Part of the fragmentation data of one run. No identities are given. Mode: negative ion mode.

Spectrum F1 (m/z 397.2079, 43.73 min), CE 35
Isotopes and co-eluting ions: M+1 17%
MODERATE (8 to 33%): 172.9983,216.7635,235.2054,337.3489,367.0606,380.4357
MAJOR (over 33%): 232.9686,264.2709,277.2207,295.1897,310.1375,321.2336,339.1270,379.4103

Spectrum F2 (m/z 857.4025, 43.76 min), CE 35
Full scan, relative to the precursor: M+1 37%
MINOR (up to 8%): 501.4352,610.2947,663.4944,677.4201,766.3539,797.4694,827.2891
MODERATE (8 to 33%): 357.3972,519.3463,592.2971,682.3417,683.1545,700.2342,701.3310,821.4761,838.6284
MAJOR (over 33%): 681.3809,839.3520

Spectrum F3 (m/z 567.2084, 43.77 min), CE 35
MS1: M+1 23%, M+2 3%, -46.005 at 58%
MODERATE (8 to 33%): 289.2478,328.1498,435.3600
MAJOR (over 33%): 327.3580,329.2424,340.3276,341.1685,357.0975,359.1563,387.1853,405.2595,478.3358,491.7277,507.3498,520.6143,523.0833,548.3577,549.4006

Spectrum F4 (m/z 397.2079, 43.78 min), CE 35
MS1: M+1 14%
MODERATE (8 to 33%): 189.1068,193.1257,235.1619,246.0533,251.2188,277.2000,281.1056,295.2538,304.2820,305.3698,306.7729,335.2944,339.3863,357.1268
MAJOR (over 33%): 119.0633,161.0214,321.2499,379.4231

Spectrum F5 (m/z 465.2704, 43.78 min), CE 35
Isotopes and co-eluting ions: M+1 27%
MINOR (up to 8%): 327.2908
MAJOR (over 33%): 285.2385,303.2673,447.3135

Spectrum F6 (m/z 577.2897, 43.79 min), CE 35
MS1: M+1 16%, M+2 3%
MINOR (up to 8%): 163.0962,315.1597,355.3499,397.3673,457.0538,489.3402,491.2935,533.2816,534.9533
MODERATE (8 to 33%): 399.0925,415.2411,461.1937,530.5049,559.3975
MAJOR (over 33%): 413.1687,431.2163,513.3017,531.1728

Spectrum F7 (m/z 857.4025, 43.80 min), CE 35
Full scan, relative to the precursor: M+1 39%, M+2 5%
MINOR (up to 8%): 357.3484,501.4045,682.4006,683.2842,701.3055,777.5222,797.4289,821.3668,838.8367
MODERATE (8 to 33%): 519.4178
MAJOR (over 33%): 681.3682,839.5010

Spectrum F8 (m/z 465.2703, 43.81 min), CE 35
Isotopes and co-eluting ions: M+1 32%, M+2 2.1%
MINOR (up to 8%): 327.3181
MODERATE (8 to 33%): 447.2823
MAJOR (over 33%): 285.2633,303.2490

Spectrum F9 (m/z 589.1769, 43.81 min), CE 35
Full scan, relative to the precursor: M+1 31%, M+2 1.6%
MINOR (up to 8%): 283.1083,371.2023,399.1803,400.2314,413.3441,415.0292,432.3456,493.1887,529.3724,540.3665,543.2131
MODERATE (8 to 33%): 389.0646,571.3037
MAJOR (over 33%): 301.1681,417.2141,545.1613

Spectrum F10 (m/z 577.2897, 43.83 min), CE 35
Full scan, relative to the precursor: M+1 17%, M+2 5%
MINOR (up to 8%): 399.2359,415.2789,447.3733,489.3845,515.4652,533.1487,535.4507,567.9591
MODERATE (8 to 33%): 413.2091,431.3066,461.2913,559.4798
MAJOR (over 33%): 513.3648,531.0941

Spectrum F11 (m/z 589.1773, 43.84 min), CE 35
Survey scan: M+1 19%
MINOR (up to 8%): 239.1058,371.2211,399.2553,413.1705,415.2159,433.1406,529.3330,540.2068
MODERATE (8 to 33%): 389.0847,417.2104,570.7628,571.4179
MAJOR (over 33%): 301.0087,545.2332

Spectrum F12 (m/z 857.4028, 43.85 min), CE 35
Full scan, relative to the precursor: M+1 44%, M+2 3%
MINOR (up to 8%): 357.3746,501.3278,551.4128,592.3951,593.3008,677.3289,682.3543,683.3314,797.4487,821.2953,827.4465,838.4203,840.5022
MODERATE (8 to 33%): 519.3761,700.2714,701.3572
MAJOR (over 33%): 681.3514,839.3733

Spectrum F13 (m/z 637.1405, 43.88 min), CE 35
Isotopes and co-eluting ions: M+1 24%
MINOR (up to 8%): 337.1326,618.3312,619.2723
MAJOR (over 33%): 284.0505,299.0491

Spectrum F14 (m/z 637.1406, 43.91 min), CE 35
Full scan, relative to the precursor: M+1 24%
MINOR (up to 8%): 337.1346,618.4485,619.2482
MAJOR (over 33%): 284.0654,299.0842

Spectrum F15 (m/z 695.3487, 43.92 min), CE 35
MINOR (up to 8%): 311.1677,431.2480,519.3141,651.3826
MODERATE (8 to 33%): 443.1857,545.1900,563.1664,677.2689
MAJOR (over 33%): 269.0887

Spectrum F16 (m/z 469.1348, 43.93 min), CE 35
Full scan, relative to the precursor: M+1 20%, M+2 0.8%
MINOR (up to 8%): 160.9103
MODERATE (8 to 33%): 367.1805
MAJOR (over 33%): 325.1793

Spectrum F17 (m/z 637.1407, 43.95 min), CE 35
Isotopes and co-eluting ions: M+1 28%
MINOR (up to 8%): 337.1436,618.4568,619.3878
MAJOR (over 33%): 284.0535,299.1036

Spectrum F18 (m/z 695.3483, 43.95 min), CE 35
MINOR (up to 8%): 311.1284,431.2622,677.4144
MODERATE (8 to 33%): 443.1472,545.2454,563.1937
MAJOR (over 33%): 269.0612

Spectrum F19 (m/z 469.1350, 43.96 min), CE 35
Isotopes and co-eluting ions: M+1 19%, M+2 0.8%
MINOR (up to 8%): 161.0508
MODERATE (8 to 33%): 367.1595
MAJOR (over 33%): 325.1734

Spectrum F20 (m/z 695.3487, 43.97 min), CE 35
MINOR (up to 8%): 311.1199,431.3092,651.3148
MODERATE (8 to 33%): 443.1985,545.2245,563.2880,677.3339
MAJOR (over 33%): 269.0415

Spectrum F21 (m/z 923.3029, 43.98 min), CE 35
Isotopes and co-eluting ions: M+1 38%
MODERATE (8 to 33%): 599.2886,701.1830
MAJOR (over 33%): 761.1933

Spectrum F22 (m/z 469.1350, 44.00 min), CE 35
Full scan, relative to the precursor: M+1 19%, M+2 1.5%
MINOR (up to 8%): 305.0913
MODERATE (8 to 33%): 161.0208,367.0692
MAJOR (over 33%): 325.1997

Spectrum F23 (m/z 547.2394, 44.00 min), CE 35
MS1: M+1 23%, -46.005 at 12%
MINOR (up to 8%): 501.0744,529.3193
MODERATE (8 to 33%): 311.0333
MAJOR (over 33%): 503.1572

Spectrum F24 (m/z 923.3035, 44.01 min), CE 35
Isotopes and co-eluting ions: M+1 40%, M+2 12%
MODERATE (8 to 33%): 599.2783,701.2064
MAJOR (over 33%): 761.2086

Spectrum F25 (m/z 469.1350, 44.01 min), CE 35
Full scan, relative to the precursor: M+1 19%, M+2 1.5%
MINOR (up to 8%): 160.9265,305.2603,306.1068,381.3054,426.1975,451.9416
MODERATE (8 to 33%): 367.1150,368.2025
MAJOR (over 33%): 325.1622,326.2188

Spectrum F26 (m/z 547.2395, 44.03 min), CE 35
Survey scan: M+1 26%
MINOR (up to 8%): 293.0897,500.7554
MODERATE (8 to 33%): 311.0312
MAJOR (over 33%): 503.1822

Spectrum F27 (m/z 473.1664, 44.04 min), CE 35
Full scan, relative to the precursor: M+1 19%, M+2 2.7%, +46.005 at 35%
MINOR (up to 8%): 149.0333,164.1416,427.1949
MODERATE (8 to 33%): 179.0748,191.1122,399.1544
MAJOR (over 33%): 233.0840,293.0300

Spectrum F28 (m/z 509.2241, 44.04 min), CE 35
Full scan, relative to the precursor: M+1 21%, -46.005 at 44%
MINOR (up to 8%): 329.1639,449.2516,490.3641
MODERATE (8 to 33%): 347.2088,473.3022,491.3550
MAJOR (over 33%): 463.2844

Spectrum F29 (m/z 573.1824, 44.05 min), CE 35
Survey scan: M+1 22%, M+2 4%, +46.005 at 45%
MINOR (up to 8%): 221.1503,247.0951,249.9941,409.2665,529.1769,555.2520
MODERATE (8 to 33%): 190.9956,235.1402
MAJOR (over 33%): 265.0411

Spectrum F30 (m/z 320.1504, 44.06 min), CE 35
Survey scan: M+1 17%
MINOR (up to 8%): 126.0488
MODERATE (8 to 33%): 260.0901
MAJOR (over 33%): 185.9793

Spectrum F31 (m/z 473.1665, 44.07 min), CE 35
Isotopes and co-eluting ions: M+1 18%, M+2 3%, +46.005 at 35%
MINOR (up to 8%): 148.9940,191.0375,417.2048
MODERATE (8 to 33%): 164.0046,179.0678,233.0127,399.1363
MAJOR (over 33%): 293.0228

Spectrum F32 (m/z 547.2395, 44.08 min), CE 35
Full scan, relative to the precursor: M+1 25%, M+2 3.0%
MINOR (up to 8%): 502.0137
MODERATE (8 to 33%): 175.0534,192.9615,307.0995,310.9536,325.3381,337.2552,371.3203,385.1588,415.2704,488.3187,505.4351,506.4010
MAJOR (over 33%): 487.3536,503.1635,504.2830,529.2543,530.3021

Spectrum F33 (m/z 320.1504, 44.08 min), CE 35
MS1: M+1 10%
MINOR (up to 8%): 126.0375
MODERATE (8 to 33%): 260.0948
MAJOR (over 33%): 185.9898

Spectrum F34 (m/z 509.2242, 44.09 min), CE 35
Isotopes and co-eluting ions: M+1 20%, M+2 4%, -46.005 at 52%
MINOR (up to 8%): 221.1373,327.3655,328.6974,371.3137,389.1732,448.5388,449.4289,465.2247,467.1353,473.2034
MODERATE (8 to 33%): 329.3563,490.5777
MAJOR (over 33%): 347.3028,463.2632,491.4478

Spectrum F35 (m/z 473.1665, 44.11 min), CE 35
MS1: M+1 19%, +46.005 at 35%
MINOR (up to 8%): 148.9215,164.0843,417.2061
MODERATE (8 to 33%): 179.0431,191.0545,233.1314,399.2132
MAJOR (over 33%): 293.1080

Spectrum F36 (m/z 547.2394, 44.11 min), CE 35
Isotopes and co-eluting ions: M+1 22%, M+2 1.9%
MODERATE (8 to 33%): 311.0359,325.2659,329.1861,372.2760,385.2263,415.2592,438.9351,486.7336,503.3656,505.3939,506.3651,513.2617
MAJOR (over 33%): 371.2357,487.3540,488.4416,504.2925,529.2171,530.2603

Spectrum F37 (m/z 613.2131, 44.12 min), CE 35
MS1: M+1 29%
MINOR (up to 8%): 473.2827,551.1989
MODERATE (8 to 33%): 595.1719
MAJOR (over 33%): 399.2687,417.2327,539.1684,569.2326

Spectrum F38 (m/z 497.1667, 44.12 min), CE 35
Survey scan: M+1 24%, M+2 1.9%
MINOR (up to 8%): 212.9207,219.1491,231.0590,237.1482,255.0752,359.2947,437.2695,451.2304
MODERATE (8 to 33%): 171.1024,177.0218,189.1657,195.1352,273.1028,315.0715,325.1470
MAJOR (over 33%): 162.9877,333.2229,479.1587

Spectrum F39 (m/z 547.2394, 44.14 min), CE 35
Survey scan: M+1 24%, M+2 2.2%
MODERATE (8 to 33%): 174.9635,209.0827,416.2411,503.4138,506.3152,528.4122
MAJOR (over 33%): 310.9462,325.1657,326.3058,371.2954,372.1841,415.2860,487.3184,488.3018,504.1876,505.3285,529.2717,530.2338

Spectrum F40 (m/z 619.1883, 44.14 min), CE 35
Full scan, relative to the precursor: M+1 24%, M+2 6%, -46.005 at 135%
MINOR (up to 8%): 193.0913,337.0894,425.2390,557.3182,559.3727,575.3443,583.3281
MODERATE (8 to 33%): 263.2203,600.7372
MAJOR (over 33%): 443.3257,601.4206

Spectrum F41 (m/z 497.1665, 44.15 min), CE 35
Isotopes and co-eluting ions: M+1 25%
MINOR (up to 8%): 213.0712,219.2567,231.0197,315.2482,437.1503,478.1387
MODERATE (8 to 33%): 171.0206,177.1123,189.0843,195.1158,237.1020,273.1364,325.1456
MAJOR (over 33%): 163.0747,333.1964,479.2220

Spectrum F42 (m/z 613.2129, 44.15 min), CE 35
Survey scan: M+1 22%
MINOR (up to 8%): 473.2150,551.3336
MODERATE (8 to 33%): 595.2016
MAJOR (over 33%): 399.1627,417.1982,539.2823,569.2020

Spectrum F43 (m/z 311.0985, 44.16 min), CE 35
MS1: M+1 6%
MINOR (up to 8%): 103.0302,231.0937,267.2769,281.1384,296.0434
MODERATE (8 to 33%): 147.0061
MAJOR (over 33%): 283.1846

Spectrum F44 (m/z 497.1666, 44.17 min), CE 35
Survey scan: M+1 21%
MINOR (up to 8%): 212.9317,219.0829,231.0898,315.1470,359.2650,437.2936,453.3005,478.1899
MODERATE (8 to 33%): 171.0392,177.0761,189.0912,195.0661,237.1106,273.1676,325.1576
MAJOR (over 33%): 163.0526,333.2618,479.1962

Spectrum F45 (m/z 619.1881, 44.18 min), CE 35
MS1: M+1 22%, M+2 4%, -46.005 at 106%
MINOR (up to 8%): 193.1620,263.3107,425.1287,559.2504,575.2746
MODERATE (8 to 33%): 557.3084
MAJOR (over 33%): 443.3198,601.1788

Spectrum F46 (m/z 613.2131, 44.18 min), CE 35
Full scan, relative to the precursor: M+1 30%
MINOR (up to 8%): 373.0853,551.1577
MODERATE (8 to 33%): 539.2092,595.1382
MAJOR (over 33%): 399.2203,417.2180,569.2117

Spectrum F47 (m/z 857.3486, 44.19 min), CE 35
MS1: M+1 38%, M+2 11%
MINOR (up to 8%): 357.3123,501.3417,509.3572,579.4230,679.4548,695.3979,771.2446,777.4026,797.2613,812.4212,813.3261,821.3144,827.1403
MODERATE (8 to 33%): 519.4412,551.4171,681.3143
MAJOR (over 33%): 839.3336

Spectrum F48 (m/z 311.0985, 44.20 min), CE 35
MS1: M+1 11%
MINOR (up to 8%): 267.0976,268.2061,281.3027,293.2867
MAJOR (over 33%): 147.0267,283.1465

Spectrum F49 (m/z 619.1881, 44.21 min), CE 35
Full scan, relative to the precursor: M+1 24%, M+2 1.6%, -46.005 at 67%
MINOR (up to 8%): 193.0559,337.2310,355.0106,425.3444,559.3098,583.3132,609.6463
MODERATE (8 to 33%): 263.2191,557.2631,575.1132
MAJOR (over 33%): 443.2084,601.2750

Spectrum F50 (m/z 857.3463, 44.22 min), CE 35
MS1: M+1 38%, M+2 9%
MINOR (up to 8%): 311.0040,551.2989,677.5052,682.4030,695.3671,735.2932,736.3312,795.4221,812.4644,821.5956
MODERATE (8 to 33%): 357.3302,519.2533,797.4617,813.2795,827.4708
MAJOR (over 33%): 681.4008,838.8610,839.4901

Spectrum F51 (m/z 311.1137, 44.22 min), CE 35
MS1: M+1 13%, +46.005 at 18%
MINOR (up to 8%): 170.1984,191.1146,296.1819
MODERATE (8 to 33%): 267.1476
MAJOR (over 33%): 147.0492,283.1979

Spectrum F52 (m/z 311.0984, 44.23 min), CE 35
MINOR (up to 8%): 103.0447,253.2936,268.0369,293.2551,295.2604,296.0212
MODERATE (8 to 33%): 266.9700
MAJOR (over 33%): 147.0900,283.1286

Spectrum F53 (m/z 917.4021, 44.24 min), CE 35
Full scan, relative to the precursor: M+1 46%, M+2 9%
MINOR (up to 8%): 783.5137
MODERATE (8 to 33%): 355.1982,399.3508,457.0807,584.7161,593.4186,605.5786,609.0526,617.3264,623.0847,706.5234,737.6144,755.3001,770.4513,873.4336
MAJOR (over 33%): 741.4104,753.4248,899.5998

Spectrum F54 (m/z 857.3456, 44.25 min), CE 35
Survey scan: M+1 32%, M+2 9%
MINOR (up to 8%): 310.9565,357.4047,501.3181,551.3988,579.4720,663.4254,677.4678,695.3335,736.1282,796.3646,797.4622,812.5402,821.3696,827.4200
MODERATE (8 to 33%): 519.4305,838.3094
MAJOR (over 33%): 681.3587,839.3777

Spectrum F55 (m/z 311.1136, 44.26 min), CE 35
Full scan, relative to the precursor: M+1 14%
MINOR (up to 8%): 119.0661,145.1249,177.2065,191.0749,231.0818,251.2562,252.1284,263.0221,275.0731,277.3242,279.1665,282.0940
MODERATE (8 to 33%): 267.0876,268.0357,293.1594,296.1666
MAJOR (over 33%): 147.0397,283.1863

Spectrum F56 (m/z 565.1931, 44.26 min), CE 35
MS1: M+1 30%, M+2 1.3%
MINOR (up to 8%): 223.2030,271.1575,356.0742,403.3300,505.3252,547.2410
MODERATE (8 to 33%): 356.9817,518.3937
MAJOR (over 33%): 327.2592,339.1763

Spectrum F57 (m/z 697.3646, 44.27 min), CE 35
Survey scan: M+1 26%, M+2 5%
MINOR (up to 8%): 269.1038,270.1266,520.0458,546.1674,579.4360,617.3370,653.1086,661.4166,667.3381
MODERATE (8 to 33%): 341.2800,359.3968,503.3948,637.4470
MAJOR (over 33%): 521.4015,678.3834,679.4539

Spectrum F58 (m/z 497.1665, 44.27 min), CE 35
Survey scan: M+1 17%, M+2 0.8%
MINOR (up to 8%): 170.9551,176.9854,178.0459,237.0987,274.1515,325.1801,326.2776,438.1582
MODERATE (8 to 33%): 189.0422,190.1365,195.0838,273.0337,454.2633
MAJOR (over 33%): 163.0070,163.9995,333.1934,334.2349,480.1496

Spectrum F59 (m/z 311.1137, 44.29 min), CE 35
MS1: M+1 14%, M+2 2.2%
MINOR (up to 8%): 100.9714,191.1525,223.1613,227.1915,232.9086,250.9749,269.2194,282.0969,291.0592,296.1365
MODERATE (8 to 33%): 211.1990,249.1152,266.9460,281.1890,292.9746
MAJOR (over 33%): 146.9555,268.0724,283.1353

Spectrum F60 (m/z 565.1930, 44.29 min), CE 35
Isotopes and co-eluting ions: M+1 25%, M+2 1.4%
MINOR (up to 8%): 268.9973,270.1011,271.2372,403.3141,505.0204,518.7766,523.0971,546.4050,547.3940
MODERATE (8 to 33%): 356.7822
MAJOR (over 33%): 327.1606,339.1172

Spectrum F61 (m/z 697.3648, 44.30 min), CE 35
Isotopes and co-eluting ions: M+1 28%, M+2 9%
MINOR (up to 8%): 269.0790,617.2876,652.5847,653.3771,667.3057
MODERATE (8 to 33%): 341.3526,359.3610,503.3374,520.2363,637.4901
MAJOR (over 33%): 521.2939,678.4922,679.4147

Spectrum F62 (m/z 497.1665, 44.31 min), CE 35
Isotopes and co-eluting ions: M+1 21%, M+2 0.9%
MINOR (up to 8%): 325.3562,438.1633
MODERATE (8 to 33%): 171.1821,177.0913,189.1326,190.1057,195.0226,231.0756,238.1547,272.9901,274.1677,454.2033,479.3920
MAJOR (over 33%): 162.9939,164.0750,333.1419,334.1978,480.3241

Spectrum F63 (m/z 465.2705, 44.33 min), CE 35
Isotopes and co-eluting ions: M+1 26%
MINOR (up to 8%): 327.2692
MODERATE (8 to 33%): 285.3021
MAJOR (over 33%): 303.2431,447.3325

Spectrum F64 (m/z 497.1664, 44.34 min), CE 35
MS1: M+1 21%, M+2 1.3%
MINOR (up to 8%): 190.0617,231.0608,274.1009,315.1478,325.2017
MODERATE (8 to 33%): 171.0258,177.0622,189.1169,195.0212,237.0594,273.0797,454.3272
MAJOR (over 33%): 162.9748,164.0870,333.1749,334.1474,479.1587,480.2858

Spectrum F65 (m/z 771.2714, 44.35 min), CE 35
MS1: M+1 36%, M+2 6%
MINOR (up to 8%): 301.2881,415.1866,433.4310,499.1426,551.3541,577.1706,591.2283,629.3279,674.9691,678.9771,680.8889,728.9898
MODERATE (8 to 33%): 501.2697,595.3268,609.0861,669.1533,753.2789
MAJOR (over 33%): 727.4088

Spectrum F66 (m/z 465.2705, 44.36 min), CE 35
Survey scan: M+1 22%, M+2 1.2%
MINOR (up to 8%): 327.2074
MODERATE (8 to 33%): 285.2260
MAJOR (over 33%): 303.2505,447.3224

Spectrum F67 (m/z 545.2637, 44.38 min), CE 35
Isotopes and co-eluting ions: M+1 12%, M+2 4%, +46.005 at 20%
MINOR (up to 8%): 511.4173
MAJOR (over 33%): 527.3025

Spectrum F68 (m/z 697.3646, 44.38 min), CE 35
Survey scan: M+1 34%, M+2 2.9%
MINOR (up to 8%): 329.2189,341.2988,502.2993,561.5134,579.3414,617.4968,635.3959,653.3095,661.4697,666.5114,667.4401
MODERATE (8 to 33%): 359.1378,503.4400,520.3508,637.3542
MAJOR (over 33%): 521.4656,678.4951,679.3743

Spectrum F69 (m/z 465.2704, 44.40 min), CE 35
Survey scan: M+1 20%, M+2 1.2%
MINOR (up to 8%): 327.2691
MODERATE (8 to 33%): 285.2147
MAJOR (over 33%): 303.2433,447.3376

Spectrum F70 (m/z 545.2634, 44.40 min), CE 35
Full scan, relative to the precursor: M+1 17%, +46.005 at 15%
MINOR (up to 8%): 511.4042
MAJOR (over 33%): 527.3099

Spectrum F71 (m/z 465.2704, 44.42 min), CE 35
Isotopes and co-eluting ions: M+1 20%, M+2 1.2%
MINOR (up to 8%): 327.2695
MODERATE (8 to 33%): 285.3058,286.3425,447.3359,448.3399
MAJOR (over 33%): 303.2798,304.2635

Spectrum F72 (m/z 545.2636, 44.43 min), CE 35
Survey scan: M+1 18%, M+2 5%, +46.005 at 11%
MINOR (up to 8%): 511.4171
MAJOR (over 33%): 527.3114

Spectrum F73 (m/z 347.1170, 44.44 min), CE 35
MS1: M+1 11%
MINOR (up to 8%): 223.1060
MODERATE (8 to 33%): 155.1474,205.2247,303.1352,329.2234
MAJOR (over 33%): 267.1697

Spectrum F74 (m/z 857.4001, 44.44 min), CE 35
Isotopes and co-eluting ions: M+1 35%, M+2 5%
MINOR (up to 8%): 357.4067,579.5302,663.4788,677.4310,777.3549,797.3981,813.4636,821.3431
MODERATE (8 to 33%): 519.2856
MAJOR (over 33%): 681.3565,839.3267

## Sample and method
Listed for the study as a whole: Petroselinum crispum, blank sample
Instrument: LTQ-FT (Thermo Fisher Scientific)
Sample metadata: organism: Petroselinum crispum; tissue: shoot; treatment: greenhouse grown; cultivar: Paramount
Title: LC-MS analysis of parsley
